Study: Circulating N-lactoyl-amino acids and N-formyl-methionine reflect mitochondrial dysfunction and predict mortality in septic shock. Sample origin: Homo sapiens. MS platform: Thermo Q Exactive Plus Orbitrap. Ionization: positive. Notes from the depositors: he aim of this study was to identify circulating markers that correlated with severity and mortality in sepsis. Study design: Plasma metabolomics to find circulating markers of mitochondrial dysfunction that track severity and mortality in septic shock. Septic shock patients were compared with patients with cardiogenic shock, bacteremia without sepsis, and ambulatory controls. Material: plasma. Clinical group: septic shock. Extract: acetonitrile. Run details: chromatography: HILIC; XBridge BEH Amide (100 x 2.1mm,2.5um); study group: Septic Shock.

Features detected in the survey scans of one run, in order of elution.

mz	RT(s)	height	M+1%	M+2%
300.090	115	4.2e5	15	-
222.098	115	2.4e5	-	-
178.090	115	2.2e5	-	-
182.069	115	2.2e5	-	-
407.225	115	9.0e4	-	-
190.090	115	8.0e4	-	-
245.082	116	2.5e5	-	-
305.157	116	1.9e5	-	-
209.138	116	1.0e5	-	-
514.265	116	7.6e4	-	-
224.038	116	7.3e4	-	-
138.066	116	6.5e4	-	-
181.063	117	8.7e4	-	-
327.201	119	6.5e5	18	-
123.055	119	6.2e5	8	-
225.069	119	3.4e5	-	-
298.097	119	1.6e5	-	-
349.183	119	1.5e5	-	-
177.112	119	1.5e5	-	-
158.060	119	1.5e5	-	-
223.053	119	1.3e5	-	-
132.044	119	1.2e5	-	-
133.101	119	1.0e5	-	-
365.157	119	8.7e4	-	-
393.209	119	8.3e4	-	-
321.131	119	7.9e4	-	-
157.076	119	7.4e4	-	-
133.086	120	2.9e5	-	-
371.227	120	1.9e5	-	-
217.104	120	1.8e5	-	-
212.149	120	1.7e5	-	-
277.105	120	8.6e4	-	-
255.159	120	7.4e4	-	-
902.815	120	7.2e4	67	-
409.183	120	7.2e4	-	-
332.106	120	6.6e4	-	-
261.131	121	1.7e5	-	-
448.295	121	8.5e4	-	-
348.722	121	6.3e4	-	-
226.180	122	2.8e5	-	-
